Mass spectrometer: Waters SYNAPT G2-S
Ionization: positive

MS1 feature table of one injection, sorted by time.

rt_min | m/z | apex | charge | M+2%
11.93 | 866.691 | 4.5e2 | - | -
11.93 | 898.769 | 4.4e2 | - | -
11.93 | 658.510 | 3.9e2 | - | -
11.94 | 626.654 | 4.3e2 | - | -
11.94 | 526.429 | 4.2e2 | - | -
11.96 | 688.483 | 1.4e3 | - | -
11.96 | 258.279 | 7.8e2 | - | -
11.96 | 354.285 | 4.4e2 | - | -
11.96 | 838.661 | 3.9e2 | - | -
11.96 | 550.415 | 3.9e2 | - | -
11.98 | 610.575 | 1.2e3 | 1 | -
11.98 | 862.659 | 8.2e2 | 1 | -
11.98 | 367.021 | 6.4e2 | - | -
11.98 | 864.674 | 5.8e2 | - | -
11.98 | 819.638 | 5.5e2 | - | -
11.98 | 793.588 | 5.1e2 | - | -
11.98 | 836.641 | 4.0e2 | - | -
11.99 | 717.505 | 7.0e2 | - | -
11.99 | 382.995 | 6.2e2 | - | -
11.99 | 746.534 | 4.9e2 | - | -
11.99 | 813.693 | 4.6e2 | - | -
11.99 | 814.581 | 4.5e2 | 1 | -
11.99 | 639.488 | 3.9e2 | - | -
12.01 | 382.997 | 5.8e2 | - | -
12.01 | 914.674 | 5.3e2 | - | -
12.01 | 783.724 | 4.3e2 | - | -
12.01 | 776.551 | 4.1e2 | - | -
12.01 | 787.669 | 3.8e2 | - | -
12.03 | 682.509 | 8.0e2 | - | -
12.03 | 823.672 | 5.3e2 | - | -
12.03 | 557.408 | 4.9e2 | - | -
12.03 | 903.729 | 4.6e2 | 1 | -
12.03 | 717.514 | 4.2e2 | - | -
12.03 | 724.607 | 4.0e2 | - | -
12.05 | 829.665 | 1.0e3 | - | -
12.05 | 697.650 | 8.8e2 | 1 | -
12.05 | 445.263 | 8.4e2 | - | -
12.05 | 921.738 | 4.1e2 | - | -
12.06 | 801.629 | 6.1e2 | - | -
12.06 | 533.311 | 5.7e2 | - | -
12.08 | 732.509 | 1.1e3 | - | -
12.08 | 818.632 | 7.9e2 | - | -
12.08 | 691.483 | 3.8e2 | - | -
12.10 | 696.648 | 2.5e3 | 1 | -
12.10 | 666.603 | 9.8e2 | 1 | -
12.10 | 733.526 | 7.5e2 | - | -
12.10 | 326.378 | 6.2e2 | - | -
12.10 | 705.496 | 4.8e2 | - | -
12.10 | 946.763 | 4.0e2 | - | -
12.13 | 843.678 | 1.0e3 | - | -
12.13 | 841.667 | 8.3e2 | - | -
12.13 | 469.327 | 7.6e2 | - | -
12.13 | 870.652 | 7.3e2 | - | -
12.13 | 821.741 | 6.7e2 | - | -
12.13 | 593.416 | 6.5e2 | - | -
12.13 | 855.683 | 6.0e2 | - | -
12.13 | 809.741 | 5.6e2 | - | -
12.13 | 806.719 | 5.5e2 | - | -
12.13 | 869.695 | 4.7e2 | - | -
12.13 | 726.544 | 4.7e2 | - | -
12.13 | 903.737 | 4.6e2 | - | -
12.13 | 746.551 | 4.5e2 | - | -
12.13 | 577.451 | 4.5e2 | - | -
12.13 | 787.677 | 4.4e2 | - | -
12.13 | 484.252 | 4.2e2 | - | -
12.13 | 388.393 | 4.2e2 | - | -
12.13 | 705.542 | 4.2e2 | - | -
12.13 | 785.663 | 4.1e2 | - | -
12.13 | 702.530 | 4.1e2 | - | -
12.13 | 795.724 | 3.8e2 | - | -
12.13 | 351.100 | 3.8e2 | - | -
12.14 | 862.659 | 8.3e2 | - | -
12.14 | 919.704 | 6.7e2 | - | -
12.14 | 731.523 | 5.5e2 | - | -
12.14 | 839.647 | 4.7e2 | - | -
12.16 | 745.537 | 8.2e2 | - | -
12.16 | 801.638 | 7.5e2 | - | -
12.16 | 752.578 | 6.2e2 | - | -
12.16 | 814.582 | 5.6e2 | - | -
12.16 | 483.219 | 4.4e2 | - | -
12.16 | 703.494 | 4.0e2 | - | -
12.16 | 715.547 | 3.8e2 | 1 | -
12.18 | 815.662 | 6.9e2 | - | -
12.18 | 752.065 | 6.6e2 | 2 | -
12.18 | 667.560 | 6.0e2 | 1 | -
12.18 | 820.559 | 4.1e2 | - | -
12.19 | 891.670 | 5.8e2 | - | -
12.19 | 920.738 | 4.7e2 | - | -
12.19 | 813.646 | 4.3e2 | - | -
12.21 | 751.570 | 1.2e3 | 2 | -
12.21 | 867.684 | 5.7e2 | - | -
12.21 | 774.604 | 5.1e2 | - | -
12.21 | 717.563 | 4.1e2 | - | -
12.21 | 762.606 | 4.1e2 | - | -
12.23 | 843.706 | 5.1e2 | - | -
12.23 | 714.584 | 4.9e2 | - | -
12.25 | 898.770 | 6.4e2 | - | -
12.25 | 706.504 | 6.0e2 | - | -
12.25 | 831.644 | 4.6e2 | - | -
12.25 | 570.457 | 4.2e2 | - | -
